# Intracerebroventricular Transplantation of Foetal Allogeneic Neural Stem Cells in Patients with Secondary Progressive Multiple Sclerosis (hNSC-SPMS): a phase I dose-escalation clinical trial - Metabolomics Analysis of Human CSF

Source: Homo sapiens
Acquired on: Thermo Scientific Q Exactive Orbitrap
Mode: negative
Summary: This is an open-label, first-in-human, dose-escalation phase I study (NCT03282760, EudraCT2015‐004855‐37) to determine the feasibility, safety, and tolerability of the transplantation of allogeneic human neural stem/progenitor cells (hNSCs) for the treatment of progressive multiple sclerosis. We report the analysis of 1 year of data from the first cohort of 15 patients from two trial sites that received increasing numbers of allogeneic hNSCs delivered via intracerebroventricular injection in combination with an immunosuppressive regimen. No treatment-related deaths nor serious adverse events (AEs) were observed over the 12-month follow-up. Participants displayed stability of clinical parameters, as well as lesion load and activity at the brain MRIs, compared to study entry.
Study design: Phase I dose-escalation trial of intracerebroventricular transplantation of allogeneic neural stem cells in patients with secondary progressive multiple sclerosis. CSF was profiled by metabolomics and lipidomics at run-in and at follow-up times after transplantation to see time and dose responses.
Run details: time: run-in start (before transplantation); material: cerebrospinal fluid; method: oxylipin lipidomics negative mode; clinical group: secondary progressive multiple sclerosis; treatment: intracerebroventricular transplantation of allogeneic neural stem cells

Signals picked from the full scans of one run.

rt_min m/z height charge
3.91 225.1494 3.4e4 -
3.91 253.1810 3.4e4 -
3.91 209.1907 3.2e4 -
3.91 347.0114 2.2e4 -
3.91 302.0049 2.1e5 -
3.91 303.0024 1.5e5 -
3.91 427.0325 1.3e5 1
3.91 437.0615 9.4e4 1
3.91 368.9933 7.9e4 1
3.91 343.1915 7.6e4 -
3.91 228.9658 6.9e4 -
3.91 481.0877 3.5e4 -
3.91 160.9726 2.5e4 -
3.91 343.0528 2.5e4 -
3.91 444.9961 2.3e4 -
3.91 271.0130 1.9e4 -
3.92 365.0346 3.1e5 1
3.92 150.9878 1.4e5 -
3.92 224.0321 1.1e5 -
3.92 375.0601 8.6e4 -
3.92 249.1492 5.1e4 -
3.92 429.0470 4.2e4 -
3.92 477.9642 2.3e4 -
3.92 417.0718 2.3e4 -
3.92 304.0021 2.0e4 -
3.92 355.0351 1.9e4 -
3.93 223.3755 7.0e4 -
3.93 235.0073 4.4e4 -
3.93 213.0253 2.2e4 -
3.93 283.1553 1.2e5 -
3.93 435.0824 6.4e4 1
3.93 479.1085 5.5e4 1
3.94 431.0328 3.1e5 1
3.94 282.9948 1.4e5 -
3.94 335.0033 1.1e5 1
3.94 229.1441 6.7e4 -
3.94 222.6792 5.1e4 -
3.94 249.9781 4.5e4 -
3.94 283.9941 2.7e4 -
3.94 311.1864 2.5e4 -
3.94 527.0206 2.3e5 1
3.94 271.1916 1.3e5 -
3.94 239.0233 6.8e4 -
3.94 436.9700 6.5e4 -
3.94 291.1097 4.2e4 -
3.94 562.9976 2.9e4 -
3.94 450.0438 2.4e4 -
3.94 595.0083 2.2e4 -
3.94 573.0262 1.9e4 -
3.95 266.1036 8.9e4 -
3.95 391.2705 7.2e4 -
3.95 571.1658 6.1e4 1
3.96 320.1902 5.6e4 -
3.96 358.9936 4.1e4 -
3.96 487.1023 3.7e4 -
3.96 207.1022 2.1e4 -
3.97 269.2124 1.8e5 1
3.97 411.0014 2.7e4 -
3.97 433.2813 2.0e4 -
3.98 291.0161 1.6e5 -
3.98 233.0281 1.1e5 -
3.98 421.0303 8.8e4 1
3.98 307.1905 5.1e4 -
3.98 127.0386 2.5e4 -
3.98 292.0154 2.4e4 -
3.98 201.9404 2.0e4 -
3.98 316.9481 1.9e4 -
3.99 285.2073 2.5e5 1
3.99 263.1286 2.0e4 -
4.00 284.9744 3.5e4 -
4.00 317.1067 2.0e4 -
4.00 239.4453 3.3e4 -
4.01 257.2123 3.7e4 -
4.01 389.2547 2.2e4 -
4.02 345.0683 9.4e4 -
4.02 447.3117 4.9e4 -
4.02 501.0520 4.0e4 -
4.02 493.0695 3.5e4 -
4.02 301.0232 2.8e5 -
4.02 297.5803 2.0e5 1
4.02 687.3177 1.1e5 1
4.02 277.1443 1.1e5 -
4.02 367.0141 4.9e4 -
4.02 229.1804 4.6e4 -
4.02 341.0738 3.6e4 -
4.02 403.0484 3.1e4 -
4.02 511.0802 3.1e4 -
4.02 225.1111 2.5e4 -
4.02 519.2238 2.4e4 -
4.02 228.1601 1.9e4 -
4.03 313.6629 2.2e5 -
4.03 296.5118 2.1e5 -
4.03 133.0678 1.7e5 -
4.03 239.0230 1.3e5 -
4.03 313.4965 1.1e5 -
4.03 413.0030 1.0e5 -
4.03 407.2653 9.7e4 -
4.03 282.9946 9.6e4 -
4.03 382.0536 6.8e4 -
4.03 314.4912 4.9e4 -
4.03 151.0777 3.5e4 -
4.03 127.0372 3.3e4 -
4.03 429.0478 2.8e4 -
4.03 427.0321 2.7e4 -
4.03 225.1241 2.6e4 -
4.03 102.9312 2.3e4 -
4.03 179.0739 2.1e4 -
4.03 131.0603 2.0e4 -
4.03 301.0407 2.9e5 -
4.03 317.0546 1.7e5 -
4.03 381.0536 1.6e5 -
4.03 680.0760 1.2e5 1
4.03 138.0260 1.1e5 -
4.03 159.0084 9.6e4 -
4.03 312.5070 8.7e4 -
4.03 416.0016 8.2e4 1
4.03 296.5187 5.1e4 -
4.03 455.9855 4.8e4 -
4.03 455.9694 4.7e4 -
4.03 383.0512 4.6e4 -
4.03 287.2224 4.5e4 -
4.03 458.9683 4.4e4 -
4.03 264.9837 4.3e4 -
4.03 403.1104 4.1e4 -
4.03 353.0490 3.8e4 -
4.03 456.9683 3.2e4 -
4.03 433.0121 3.1e4 -
4.03 415.0029 3.0e4 -
4.03 295.1373 2.6e4 -
4.03 222.1242 2.5e4 -
4.03 236.9118 2.0e4 -
4.04 224.0314 2.5e5 -
4.04 558.0171 1.8e5 1
4.04 435.2960 1.0e5 -
4.04 451.0225 8.4e4 1
4.04 281.0152 5.4e4 -
4.04 343.0529 5.2e4 -
4.04 333.1385 4.8e4 -
4.04 395.0039 3.6e4 -
4.04 195.1134 3.6e4 -
4.04 452.9705 3.4e4 -
4.04 161.0448 3.4e4 -
4.04 515.1859 3.2e4 -
4.04 207.1132 2.7e4 -
4.04 165.0580 2.6e4 -
4.04 127.0752 2.0e4 -
4.04 188.0822 1.9e4 -
4.05 240.0636 1.3e5 -
4.05 437.2908 5.0e4 -
4.05 313.5012 4.1e4 -
4.05 201.0763 2.3e4 -
4.05 431.1231 2.1e4 -
4.05 458.0008 7.9e4 -
4.06 216.1236 3.9e4 -
4.06 485.0196 3.8e4 -
4.06 584.1387 2.4e4 -
4.06 259.1188 2.4e4 -
4.07 495.0488 2.6e5 1
4.07 541.0364 2.5e4 -
4.08 393.1045 3.6e4 -
4.08 385.0814 2.3e4 -
4.09 249.9782 3.8e4 -
4.10 215.1648 9.0e4 1
4.10 277.1809 6.0e4 -
4.10 371.2442 5.9e4 -
4.10 315.1810 5.0e4 -
4.10 239.4450 2.6e4 -
4.10 425.0535 1.4e5 1
4.10 209.0123 8.0e4 -
4.10 238.6724 2.3e4 -
4.10 365.0347 2.3e4 -
4.10 302.0055 2.2e4 -
4.11 301.0059 1.1e5 -
4.11 569.1715 9.5e4 -
4.11 315.0217 8.1e4 -
4.11 367.0141 4.0e4 -
4.11 302.0227 4.0e4 -
4.11 255.1602 3.7e4 -
4.11 376.0420 1.9e4 -
4.12 431.0328 2.6e5 1
4.12 419.0510 1.4e5 1
4.12 285.2073 1.4e5 1
4.12 747.3759 9.5e4 1
4.12 247.1702 5.6e4 -
4.12 307.1894 2.7e4 -
4.12 309.2070 2.1e4 -
4.12 255.1348 1.9e4 -
4.12 329.0734 4.1e4 -
4.13 391.2856 1.0e5 -
4.13 525.0414 4.4e4 1
4.13 434.9909 2.0e4 -
4.14 300.2182 3.4e4 -
4.14 431.3176 2.2e4 -
4.14 393.1511 6.2e4 -
4.14 317.1065 3.2e4 -
4.14 283.2282 2.2e4 -
4.15 475.3067 1.5e5 1
4.15 497.2889 8.6e4 1
4.15 303.9887 4.0e4 -
4.15 315.1347 3.1e4 -
